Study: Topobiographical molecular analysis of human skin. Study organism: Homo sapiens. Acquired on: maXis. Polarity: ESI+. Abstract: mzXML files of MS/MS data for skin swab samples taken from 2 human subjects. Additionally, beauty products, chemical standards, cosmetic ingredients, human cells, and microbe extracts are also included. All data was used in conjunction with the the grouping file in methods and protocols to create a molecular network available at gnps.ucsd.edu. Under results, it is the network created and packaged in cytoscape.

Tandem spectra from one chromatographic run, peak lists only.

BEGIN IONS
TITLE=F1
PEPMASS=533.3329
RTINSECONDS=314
104.890 4
200.173 3
200.254 2
201.184 4
211.063 3
288.091 3
331.133 2
358.255 3
361.175 6
391.805 3
490.331 2
513.342 2
525.821 2
530.543 2
530.576 1
531.612 1
533.334 100
END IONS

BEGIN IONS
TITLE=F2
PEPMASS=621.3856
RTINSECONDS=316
189.966 3
200.170 4
249.224 2
257.143 3
277.311 2
295.967 3
313.868 3
379.875 4
383.953 3
393.310 4
413.720 2
416.878 3
431.848 4
449.246 4
450.235 5
454.434 1
456.353 4
518.008 3
547.781 3
562.763 2
577.372 2
577.411 2
582.225 5
602.389 2
614.198 2
621.386 100
END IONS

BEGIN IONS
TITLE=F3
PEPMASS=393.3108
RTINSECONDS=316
126.054 4
143.047 3
195.806 4
267.033 3
268.263 8
286.765 3
290.250 10
291.243 8
292.698 4
300.188 4
310.249 4
331.795 3
335.302 4
345.848 2
349.318 3
354.192 5
362.749 5
388.963 2
389.061 2
390.304 6
390.803 12
391.305 5
393.313 100
END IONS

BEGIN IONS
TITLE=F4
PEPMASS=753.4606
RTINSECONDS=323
259.115 2
264.050 2
265.925 2
273.130 2
273.837 2
296.231 2
347.326 2
362.901 2
364.886 2
421.183 2
434.298 2
434.850 2
447.910 2
461.291 2
533.030 2
581.320 6
583.324 2
595.291 2
678.774 3
678.929 3
699.768 2
713.948 2
733.475 2
733.556 2
749.531 3
750.364 2
751.450 2
753.467 100
END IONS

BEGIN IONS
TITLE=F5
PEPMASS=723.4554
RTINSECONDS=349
88.069 5
171.068 5
234.966 4
266.295 3
273.725 3
296.299 13
301.893 5
309.272 4
400.359 3
429.293 4
449.908 3
505.261 3
506.948 3
513.220 3
522.974 5
523.267 7
524.285 9
538.357 3
607.134 4
698.674 3
703.462 3
703.816 3
705.474 4
711.102 3
713.943 4
720.875 3
721.414 4
723.459 100
END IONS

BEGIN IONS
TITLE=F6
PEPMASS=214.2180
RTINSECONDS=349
102.093 7
103.957 19
105.033 13
111.118 10
116.105 7
119.086 11
165.070 14
185.011 6
212.203 11
214.218 100
END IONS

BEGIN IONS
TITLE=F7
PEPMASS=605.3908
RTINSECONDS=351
200.215 2
215.088 2
216.156 2
217.112 3
218.109 2
226.954 2
227.197 2
229.208 2
243.128 2
259.125 2
259.945 2
260.921 2
261.136 2
333.181 3
343.385 2
354.795 2
371.244 2
405.214 12
406.204 2
417.293 2
424.246 2
452.380 3
459.256 2
521.964 2
550.229 2
602.439 2
603.180 2
605.392 100
END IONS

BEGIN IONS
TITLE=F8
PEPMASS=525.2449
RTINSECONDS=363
145.019 7
193.041 7
202.182 7
223.135 7
225.158 11
243.170 19
251.078 6
255.236 6
261.104 6
261.178 6
262.188 6
287.195 11
288.192 7
309.185 6
309.281 11
331.218 13
340.681 6
355.204 9
357.225 10
357.260 8
367.261 7
375.236 6
386.949 7
441.366 6
445.293 13
482.216 6
484.249 7
525.242 100
END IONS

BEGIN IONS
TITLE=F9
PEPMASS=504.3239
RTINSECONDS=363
97.038 13
127.950 11
184.984 9
224.122 12
228.203 11
239.152 11
265.261 15
283.185 11
287.193 11
309.280 17
310.288 8
355.198 13
363.308 15
371.232 10
375.202 9
378.218 9
407.340 100
408.346 35
409.352 27
411.401 12
421.224 10
424.242 21
424.367 43
425.375 19
426.367 9
429.326 24
501.193 19
502.310 11
END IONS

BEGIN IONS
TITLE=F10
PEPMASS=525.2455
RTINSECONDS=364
100.987 9
133.978 10
145.019 10
162.996 9
163.031 14
174.076 11
205.128 10
207.054 9
208.056 9
213.120 10
221.142 12
223.136 31
225.154 24
227.200 9
229.795 10
243.166 14
251.111 11
259.158 13
287.191 29
309.280 23
310.282 11
331.218 15
406.281 9
445.291 34
446.290 13
485.313 9
522.564 10
525.246 100
END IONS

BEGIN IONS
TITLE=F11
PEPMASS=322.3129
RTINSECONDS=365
118.965 7
119.989 10
133.091 10
134.093 8
151.097 10
152.098 6
171.136 7
181.165 8
183.087 9
213.195 8
223.206 8
227.107 8
247.230 8
247.252 9
265.256 5
265.961 9
275.225 8
280.854 9
294.132 7
322.315 100
END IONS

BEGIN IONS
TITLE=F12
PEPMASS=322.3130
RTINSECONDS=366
113.086 11
115.079 12
134.089 11
139.111 14
157.000 4
181.159 10
183.195 9
185.160 13
210.944 10
247.246 8
248.248 9
264.283 12
265.259 10
265.948 14
281.257 9
283.264 19
284.264 8
310.673 15
313.717 6
317.913 12
318.396 7
320.259 11
322.312 100
END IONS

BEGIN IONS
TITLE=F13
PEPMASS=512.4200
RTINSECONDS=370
132.145 7
178.133 6
229.205 6
255.236 14
277.159 6
285.201 8
296.364 6
301.261 6
309.277 7
310.193 5
350.045 6
361.754 5
379.096 6
384.113 6
405.227 5
428.320 6
429.322 100
430.229 5
430.323 61
430.398 5
431.322 38
432.330 7
434.116 5
451.957 6
452.384 5
495.389 14
496.398 6
509.271 5
END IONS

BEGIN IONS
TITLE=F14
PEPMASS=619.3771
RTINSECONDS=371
141.938 8
142.940 10
145.019 9
161.064 9
177.110 11
221.140 27
240.233 9
256.079 9
257.246 10
258.258 9
284.124 10
293.150 10
309.951 9
325.279 14
345.303 10
371.225 12
433.341 8
467.267 10
495.393 13
499.371 10
538.426 16
539.421 100
540.429 56
541.425 20
541.459 20
582.230 17
609.420 9
617.305 15
END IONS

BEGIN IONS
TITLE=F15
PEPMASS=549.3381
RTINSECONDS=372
282.262 2
309.286 2
397.043 2
451.366 40
452.368 14
468.394 38
469.394 8
470.411 4
473.348 100
474.344 3
END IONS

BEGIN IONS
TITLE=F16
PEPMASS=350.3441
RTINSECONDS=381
86.982 5
105.072 5
127.113 4
134.091 5
163.036 5
177.117 6
191.050 6
203.099 6
208.062 5
227.110 11
227.206 7
234.082 5
241.218 4
256.171 7
271.171 5
286.062 5
294.282 5
297.784 6
309.332 5
311.122 5
311.201 13
311.698 6
312.703 5
317.803 5
333.316 5
342.184 5
348.346 5
350.346 100
END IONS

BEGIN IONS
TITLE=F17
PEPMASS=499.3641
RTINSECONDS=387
160.979 6
162.988 7
163.029 7
184.003 6
194.964 6
198.998 7
208.039 8
209.257 7
251.048 6
254.147 10
295.051 6
309.284 6
329.173 7
363.307 7
373.213 7
373.393 8
375.210 7
377.220 8
419.234 6
421.231 6
438.242 6
447.818 6
457.271 6
457.812 7
463.272 7
497.267 20
497.760 13
499.363 100
END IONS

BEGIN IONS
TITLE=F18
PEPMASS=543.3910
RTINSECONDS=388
118.967 6
146.961 7
162.993 7
182.012 6
199.124 7
210.122 6
227.200 6
232.129 6
250.182 8
260.163 6
261.129 6
267.173 6
272.696 8
276.150 6
286.112 6
338.745 7
372.243 7
389.085 6
396.730 8
407.338 10
413.235 8
450.288 9
463.266 13
498.425 6
499.372 6
502.363 7
541.787 6
543.390 100
END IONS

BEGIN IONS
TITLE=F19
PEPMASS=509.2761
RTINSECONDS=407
115.038 5
123.017 5
213.003 5
261.201 6
268.274 5
269.179 5
271.196 7
272.197 5
278.246 5
283.267 7
284.291 4
303.298 5
307.166 6
310.288 5
371.336 4
377.379 5
379.154 5
421.244 5
429.320 100
430.324 29
430.386 7
431.336 12
436.756 5
449.275 5
465.231 5
468.295 6
469.411 5
473.348 6
END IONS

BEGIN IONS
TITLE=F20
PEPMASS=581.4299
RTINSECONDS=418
157.833 13
158.018 16
221.139 15
253.969 11
255.235 100
256.239 45
257.242 16
265.160 19
268.983 17
279.851 22
283.265 23
284.270 15
285.275 16
309.272 12
311.298 21
359.193 15
387.307 15
391.242 15
415.207 17
465.214 13
481.255 13
486.274 19
496.389 12
498.434 14
512.869 17
538.283 14
557.232 14
581.432 27
END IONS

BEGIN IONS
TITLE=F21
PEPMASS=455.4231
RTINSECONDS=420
78.979 3
115.034 2
136.919 2
140.985 3
218.059 3
227.206 2
232.881 2
283.269 3
288.104 3
306.163 3
315.096 3
324.316 3
328.059 3
329.693 3
352.185 3
352.209 2
352.360 100
353.364 33
353.766 2
354.363 12
355.374 3
358.775 2
395.202 2
424.726 4
435.207 3
439.154 2
455.422 33
END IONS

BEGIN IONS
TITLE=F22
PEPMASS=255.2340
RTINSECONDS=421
109.974 6
159.138 7
171.110 8
173.947 5
179.056 3
198.028 6
208.005 8
219.221 5
224.194 6
237.191 13
239.143 7
239.177 4
246.880 7
247.274 4
251.042 3
253.000 6
255.234 100
END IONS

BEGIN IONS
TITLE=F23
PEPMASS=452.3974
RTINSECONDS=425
100.995 12
137.133 16
221.225 12
239.122 14
239.149 14
240.237 15
255.229 28
283.270 12
285.191 11
297.176 10
333.148 12
338.335 12
339.203 14
351.905 14
352.361 100
353.361 16
355.031 8
355.718 8
369.301 14
370.304 26
371.309 14
373.340 8
405.131 10
436.374 13
437.368 10
447.876 12
449.274 21
450.258 25
END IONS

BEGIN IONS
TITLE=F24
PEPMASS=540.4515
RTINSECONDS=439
126.152 2
134.093 2
141.178 2
183.146 2
220.796 2
265.171 2
274.242 2
281.184 2
281.691 2
285.280 5
299.289 2
309.184 2
327.205 7
328.213 3
329.304 7
331.319 2
435.371 2
457.352 5
458.352 7
468.782 2
479.395 6
480.400 3
484.481 2
523.426 80
524.425 27
525.425 5
526.430 2
540.452 100
END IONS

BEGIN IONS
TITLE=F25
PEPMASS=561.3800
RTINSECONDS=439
124.995 5
195.130 4
221.133 5
251.042 4
283.182 5
284.180 5
285.280 5
330.301 4
348.201 6
352.222 6
361.879 5
380.791 5
417.163 4
429.239 5
435.371 4
436.361 4
465.252 5
477.770 5
479.394 49
479.681 4
480.399 17
481.255 5
481.390 6
482.412 5
558.369 5
559.386 4
559.794 6
561.379 100
END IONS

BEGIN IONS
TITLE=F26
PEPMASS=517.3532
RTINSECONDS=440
91.877 3
96.989 4
205.993 5
239.152 8
241.175 5
250.255 4
271.938 5
285.275 4
290.703 5
298.794 4
307.253 3
312.302 4
314.299 4
319.252 4
326.185 4
326.260 5
329.311 3
359.219 5
414.336 4
435.372 42
436.372 19
436.927 4
437.390 8
448.260 5
514.339 4
515.269 6
515.349 4
517.355 100
END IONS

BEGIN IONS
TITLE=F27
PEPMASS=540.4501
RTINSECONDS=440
87.045 13
101.063 13
151.106 12
162.968 9
219.067 9
241.258 8
265.167 8
265.190 13
271.207 11
285.274 11
292.698 11
327.199 12
329.312 14
347.237 10
391.336 9
417.369 20
432.394 8
435.365 8
457.351 11
458.356 10
479.271 9
479.391 33
480.406 10
498.487 8
523.365 11
523.424 100
524.428 53
540.453 97
END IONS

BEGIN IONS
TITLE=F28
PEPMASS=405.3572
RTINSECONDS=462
125.131 34
133.089 42
177.001 35
188.106 32
195.127 58
225.252 42
239.156 36
265.254 31
270.333 39
283.265 72
325.273 100
326.273 61
347.311 32
357.385 35
360.330 95
367.196 36
377.081 41
389.340 25
391.340 30
405.362 83
END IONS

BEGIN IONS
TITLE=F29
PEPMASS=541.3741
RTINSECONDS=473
117.098 4
139.860 5
171.141 4
199.173 4
227.197 5
234.140 4
239.159 4
243.150 5
247.249 5
255.229 4
291.182 4
360.215 5
362.200 5
363.705 5
414.328 4
418.322 4
457.357 4
458.361 5
459.350 5
460.369 4
472.212 5
485.186 4
501.205 4
538.335 6
538.850 5
539.349 4
539.516 5
541.375 100
END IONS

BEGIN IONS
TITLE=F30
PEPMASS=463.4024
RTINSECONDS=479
84.900 8
84.941 4
122.993 9
129.904 6
221.142 8
239.152 41
240.151 15
252.134 9
267.273 10
270.287 8
284.889 12
313.317 14
357.341 9
358.338 7
375.360 8
385.294 27
386.308 8
405.219 6
406.225 8
416.278 10
417.260 10
419.374 40
420.379 14
439.204 8
460.335 8
460.540 4
463.405 100
END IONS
